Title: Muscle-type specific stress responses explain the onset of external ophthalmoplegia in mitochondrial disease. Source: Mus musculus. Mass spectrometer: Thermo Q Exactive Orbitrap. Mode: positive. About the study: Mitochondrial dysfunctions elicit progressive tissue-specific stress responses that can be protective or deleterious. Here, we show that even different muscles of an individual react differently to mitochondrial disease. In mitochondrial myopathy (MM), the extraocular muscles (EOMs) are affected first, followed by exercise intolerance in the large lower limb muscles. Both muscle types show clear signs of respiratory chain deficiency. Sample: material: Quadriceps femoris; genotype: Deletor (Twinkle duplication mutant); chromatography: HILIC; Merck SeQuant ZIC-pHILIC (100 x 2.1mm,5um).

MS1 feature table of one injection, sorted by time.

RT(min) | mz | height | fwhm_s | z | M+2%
1.86 | 365.267 | 3.2e5 | 15 | - | -
1.86 | 235.242 | 3.0e5 | 8 | - | -
1.86 | 426.264 | 2.8e5 | 9 | - | -
1.86 | 526.314 | 2.7e5 | 7 | - | -
1.86 | 408.309 | 2.7e5 | 9 | - | -
1.86 | 392.280 | 2.5e5 | 9 | - | -
1.86 | 659.519 | 2.5e5 | 10 | - | -
1.86 | 482.325 | 2.5e5 | 9 | - | -
1.86 | 193.139 | 2.3e5 | 11 | - | -
1.86 | 358.332 | 2.1e5 | 12 | - | -
1.86 | 429.321 | 1.8e5 | 7 | - | -
1.86 | 391.780 | 1.8e5 | 8 | - | -
1.88 | 313.274 | 2.8e6 | 16 | 1 | 10
1.88 | 336.326 | 2.3e6 | 17 | 1 | 10
1.88 | 352.321 | 1.7e6 | 15 | 1 | -
1.88 | 390.313 | 1.0e6 | 16 | 1 | 48
1.88 | 675.676 | 9.4e5 | 13 | 1 | -
1.88 | 330.300 | 8.1e5 | 14 | - | -
1.88 | 358.295 | 7.8e5 | 14 | - | -
1.88 | 346.295 | 6.3e5 | 19 | - | -
1.88 | 318.301 | 4.3e5 | 30 | - | -
1.88 | 742.637 | 4.1e5 | 9 | - | -
1.88 | 341.204 | 3.8e5 | 9 | - | -
1.88 | 325.140 | 3.7e5 | 14 | - | -
1.88 | 451.303 | 3.5e5 | 13 | - | -
1.88 | 372.347 | 3.2e5 | 12 | - | -
1.88 | 363.251 | 3.0e5 | 8 | - | -
1.88 | 480.309 | 2.8e5 | 7 | - | -
1.88 | 327.232 | 2.8e5 | 10 | - | -
1.88 | 449.288 | 2.7e5 | 9 | - | -
1.88 | 57.069 | 2.6e5 | 13 | - | -
1.88 | 570.458 | 2.4e5 | 12 | - | -
1.88 | 424.363 | 2.3e5 | 8 | - | -
1.88 | 309.279 | 2.2e5 | 8 | - | -
1.88 | 442.316 | 2.0e5 | 7 | - | -
1.90 | 348.311 | 2.7e6 | 17 | - | -
1.90 | 430.244 | 2.6e6 | 19 | 1 | -
1.90 | 285.243 | 1.6e6 | 14 | 1 | -
1.90 | 307.226 | 1.3e6 | 20 | - | -
1.90 | 311.258 | 1.2e6 | 17 | - | -
1.90 | 462.343 | 9.3e5 | 17 | - | -
1.90 | 395.277 | 9.3e5 | 15 | - | -
1.90 | 303.232 | 8.4e5 | 12 | - | -
1.90 | 319.225 | 7.3e5 | 14 | - | -
1.90 | 323.258 | 7.2e5 | 15 | - | -
1.90 | 425.288 | 6.5e5 | 14 | - | -
1.90 | 383.214 | 4.2e5 | 16 | - | -
1.90 | 250.191 | 3.4e5 | 9 | - | -
1.90 | 484.385 | 3.1e5 | 13 | - | -
1.90 | 636.592 | 3.0e5 | 12 | - | -
1.90 | 394.353 | 2.9e5 | 13 | - | -
1.90 | 351.290 | 2.7e5 | 9 | - | -
1.90 | 321.316 | 2.4e5 | 12 | - | -
1.90 | 739.605 | 2.3e5 | 7 | - | -
1.90 | 438.285 | 2.2e5 | 8 | - | -
1.92 | 331.284 | 2.8e6 | 16 | 1 | -
1.92 | 279.232 | 2.7e6 | 15 | 1 | -
1.92 | 253.216 | 2.1e6 | 14 | 1 | -
1.92 | 263.237 | 1.7e6 | 14 | 1 | -
1.92 | 323.222 | 1.4e6 | 17 | 1 | 35
1.92 | 283.263 | 1.2e6 | 16 | - | -
1.92 | 309.242 | 1.2e6 | 17 | - | -
1.92 | 299.222 | 1.1e6 | 13 | - | -
1.92 | 344.279 | 1.0e6 | 13 | - | -
1.92 | 327.253 | 9.9e5 | 15 | - | -
1.92 | 460.253 | 9.8e5 | 17 | - | -
1.92 | 310.311 | 9.4e5 | 17 | - | -
1.92 | 317.207 | 9.3e5 | 9 | - | -
1.92 | 390.322 | 8.7e5 | 15 | - | -
1.92 | 355.284 | 8.6e5 | 15 | - | -
1.92 | 444.332 | 8.2e5 | 13 | - | -
1.92 | 331.248 | 7.3e5 | 19 | - | -
1.92 | 357.311 | 7.3e5 | 19 | - | -
1.92 | 373.295 | 7.2e5 | 15 | - | -
1.92 | 302.269 | 7.2e5 | 13 | - | -
1.92 | 292.227 | 6.2e5 | 17 | - | -
1.92 | 245.226 | 5.9e5 | 12 | - | -
1.92 | 369.170 | 5.6e5 | 20 | - | -
1.92 | 360.275 | 5.5e5 | 16 | - | -
1.92 | 315.191 | 5.4e5 | 9 | - | -
1.92 | 343.249 | 4.8e5 | 14 | - | -
1.92 | 334.311 | 4.2e5 | 16 | - | -
1.92 | 149.023 | 4.2e5 | 19 | - | -
1.92 | 385.249 | 4.1e5 | 10 | - | -
1.92 | 372.311 | 4.1e5 | 13 | - | -
1.92 | 396.332 | 4.0e5 | 15 | - | -
1.92 | 325.274 | 3.9e5 | 12 | - | -
1.92 | 372.274 | 3.8e5 | 13 | - | -
1.92 | 440.358 | 3.4e5 | 14 | - | -
1.92 | 283.283 | 3.4e5 | 10 | - | -
1.92 | 354.337 | 3.2e5 | 10 | - | -
1.92 | 265.253 | 3.1e5 | 13 | - | -
1.92 | 217.195 | 3.1e5 | 8 | - | -
1.92 | 299.276 | 3.0e5 | 14 | - | -
1.92 | 437.253 | 2.9e5 | 12 | - | -
1.92 | 427.305 | 2.9e5 | 13 | - | -
1.92 | 378.265 | 2.9e5 | 10 | - | -
1.92 | 350.305 | 2.8e5 | 9 | - | -
1.92 | 367.284 | 2.6e5 | 8 | - | -
1.92 | 371.279 | 2.5e5 | 6 | - | -
